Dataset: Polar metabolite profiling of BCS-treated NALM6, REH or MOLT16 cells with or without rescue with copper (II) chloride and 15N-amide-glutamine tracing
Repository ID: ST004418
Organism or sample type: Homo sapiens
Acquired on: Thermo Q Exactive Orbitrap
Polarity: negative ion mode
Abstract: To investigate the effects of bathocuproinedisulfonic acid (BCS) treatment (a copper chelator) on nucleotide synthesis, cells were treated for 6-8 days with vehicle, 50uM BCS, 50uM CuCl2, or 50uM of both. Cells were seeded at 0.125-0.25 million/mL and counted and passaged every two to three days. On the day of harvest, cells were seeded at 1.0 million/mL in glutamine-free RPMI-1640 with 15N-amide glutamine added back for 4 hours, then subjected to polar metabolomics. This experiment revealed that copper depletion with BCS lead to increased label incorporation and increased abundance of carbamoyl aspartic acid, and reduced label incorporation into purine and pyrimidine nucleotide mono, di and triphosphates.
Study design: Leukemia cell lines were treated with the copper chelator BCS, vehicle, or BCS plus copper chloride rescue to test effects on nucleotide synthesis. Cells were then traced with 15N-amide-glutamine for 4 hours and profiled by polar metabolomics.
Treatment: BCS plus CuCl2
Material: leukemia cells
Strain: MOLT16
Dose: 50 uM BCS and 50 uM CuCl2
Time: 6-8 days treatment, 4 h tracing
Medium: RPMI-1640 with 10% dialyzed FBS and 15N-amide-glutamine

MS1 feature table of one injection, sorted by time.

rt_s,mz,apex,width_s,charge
586,361.023,4.3e5,11,1
586,426.938,4.2e5,5,-
586,383.048,4.0e5,10,-
586,294.084,3.9e5,5,1
586,408.060,3.5e5,5,-
586,261.063,3.5e5,12,-
586,550.119,3.3e5,3,1
586,390.050,3.3e5,11,-
586,374.054,3.3e5,11,-
586,347.044,3.2e5,7,-
586,337.042,3.2e5,14,-
586,489.071,3.1e5,6,-
586,265.057,2.9e5,12,-
586,589.027,2.9e5,7,1
586,317.033,2.7e5,5,-
586,381.049,2.6e5,11,1
586,382.966,2.5e5,12,-
586,293.052,2.3e5,8,-
586,405.068,2.3e5,7,-
586,353.009,2.2e5,3,-
586,426.058,1.9e5,10,-
586,382.064,1.8e5,11,-
586,360.027,1.8e5,6,-
586,295.068,1.7e5,6,-
586,507.081,1.6e5,10,-
586,362.994,1.5e5,19,-
587,182.060,2.0e6,7,-
587,272.090,5.9e5,11,1
587,300.050,3.3e5,5,-
587,302.052,2.9e5,11,-
587,183.014,2.8e5,22,-
587,278.999,2.7e5,12,-
587,330.045,2.4e5,6,-
587,169.016,2.2e5,12,-
587,535.028,2.2e5,7,-
587,134.049,2.2e5,26,-
587,125.026,1.9e5,12,-
587,343.092,1.7e5,3,-
587,352.089,1.7e5,7,-
589,570.998,4.0e5,6,-
589,461.075,4.0e5,11,-
589,686.122,3.0e5,11,-
589,349.059,2.2e5,12,-
591,137.042,1.2e6,12,-
591,109.042,1.2e6,4,-
591,71.014,7.5e5,7,-
591,88.041,5.7e5,12,-
591,103.004,3.6e5,6,-
591,123.058,2.2e5,19,-
591,166.016,2.2e5,7,-
591,97.041,2.1e5,6,-
591,319.049,2.1e5,11,-
593,105.020,1.3e6,6,-
593,251.024,9.2e5,4,-
593,172.959,6.7e5,6,-
593,114.021,5.6e5,12,-
593,118.053,4.8e5,9,-
593,154.949,4.4e5,4,-
593,383.047,4.3e5,4,-
593,72.993,2.8e5,6,-
593,156.014,2.6e5,43,-
593,143.109,2.6e5,19,-
593,232.926,2.1e5,4,-
593,327.048,2.1e5,12,-
593,168.045,2.0e5,6,-
593,148.995,2.0e5,26,-
593,265.021,2.0e5,4,-
593,226.084,1.9e5,4,-
593,139.005,1.9e5,23,-
593,214.986,1.7e5,15,-
593,365.995,1.6e5,12,-
593,88.012,1.6e5,6,-
594,307.065,2.0e6,4,1
594,374.042,1.5e6,6,-
594,320.063,1.4e6,6,1
594,409.044,1.1e6,6,1
594,525.038,5.0e5,9,1
594,345.058,4.9e5,6,1
594,427.054,4.7e5,5,-
594,390.037,4.4e5,6,-
594,339.960,3.7e5,11,-
594,408.047,3.5e5,6,-
594,335.063,3.3e5,8,-
594,294.084,2.3e5,6,-
594,335.044,2.2e5,11,-
594,453.089,2.0e5,4,-
594,392.038,2.0e5,16,-
594,476.071,1.8e5,4,-
594,409.009,1.6e5,12,-
594,431.078,1.3e6,4,1
594,396.971,5.1e5,6,-
594,259.058,3.2e5,4,-
594,274.058,3.2e5,8,-
594,477.070,2.6e5,12,-
594,338.074,2.2e5,11,-
594,675.070,2.2e5,4,-
594,247.094,2.1e5,4,-
594,362.055,1.9e5,4,-
597,89.025,2.2e6,4,-
597,251.025,9.5e5,3,-
598,247.094,2.0e5,4,-
598,428.028,1.8e5,7,-
600,291.084,8.0e5,4,-
600,525.038,3.6e5,4,-
600,675.070,2.0e5,4,-
600,461.075,1.8e5,4,-
600,383.047,2.3e6,3,1
600,401.058,2.2e6,3,-
600,124.000,2.0e6,9,-
600,275.041,2.0e6,3,1
600,320.063,1.8e6,3,1
600,475.067,1.8e6,3,1
600,431.077,1.8e6,3,1
600,274.058,1.7e6,3,1
600,305.052,1.6e6,3,-
600,277.944,1.6e6,3,-
600,425.004,1.3e6,3,-
600,419.069,1.2e6,3,-
600,363.037,1.2e6,3,1
600,175.018,1.1e6,12,-
600,71.014,1.0e6,6,-
600,426.058,9.1e5,3,-
600,319.031,8.8e5,3,1
600,335.043,8.2e5,3,-
600,339.960,7.8e5,3,-
600,377.017,6.5e5,3,-
600,426.955,6.3e5,3,-
600,392.052,6.3e5,3,-
600,199.026,6.1e5,6,-
600,349.042,6.0e5,3,-
600,245.972,5.9e5,3,-
600,382.966,5.5e5,3,-
600,381.048,5.5e5,3,-
600,321.047,5.5e5,3,-
600,213.003,5.2e5,15,-
600,294.994,5.1e5,3,-
600,365.054,5.1e5,3,-
600,174.964,4.9e5,7,-
600,405.029,4.8e5,3,-
600,361.023,4.7e5,3,-
600,426.938,4.6e5,3,1
600,425.039,4.5e5,3,-
600,278.999,4.4e5,3,-
600,289.021,4.3e5,3,-
600,351.057,4.2e5,3,-
600,364.070,4.1e5,3,1
600,217.036,4.1e5,7,-
600,263.041,4.0e5,3,-
600,309.019,4.0e5,3,-
600,337.042,4.0e5,3,-
600,379.033,3.8e5,3,-
600,382.080,3.8e5,3,-
600,413.067,3.7e5,7,-
600,293.176,3.6e5,3,-
600,339.057,3.6e5,3,-
600,244.060,3.5e5,5,-
600,276.988,3.4e5,3,-
600,458.903,3.2e5,3,-
600,381.982,3.2e5,3,-
600,232.047,2.8e5,3,-
600,286.920,2.8e5,3,-
600,217.977,2.7e5,6,-
600,362.042,2.7e5,7,-
600,249.062,2.6e5,3,-
600,197.979,2.6e5,16,-
600,362.054,2.5e5,3,-
600,242.177,2.5e5,3,-
600,253.003,2.4e5,3,-
600,406.044,2.4e5,7,-
600,380.065,2.4e5,3,-
600,487.101,2.3e5,3,-
600,446.034,2.3e5,3,-
600,589.026,2.3e5,7,-
600,334.047,2.3e5,3,-
600,453.089,2.2e5,3,-
600,259.047,2.2e5,5,-
600,359.063,2.2e5,3,-
600,381.083,2.2e5,7,-
600,458.041,2.2e5,7,-
600,151.053,2.1e5,16,-
600,495.081,2.1e5,3,-
600,247.047,1.9e5,3,-
600,229.036,1.9e5,3,-
600,333.028,1.9e5,7,-
600,570.998,1.9e5,3,-
600,297.883,1.8e5,3,-
600,319.049,1.8e5,7,-
600,293.052,1.7e5,4,-
600,351.039,1.7e5,7,-
600,234.026,1.7e5,3,-
600,78.959,1.7e5,6,-
600,380.050,1.7e5,6,-
600,167.990,1.6e5,13,-
600,231.052,1.6e5,3,-
600,583.026,1.6e5,5,-
600,331.049,1.6e5,7,-
604,130.024,2.2e6,9,-
604,393.049,1.8e6,3,-
604,428.057,1.6e6,3,-
604,274.058,9.6e5,3,-
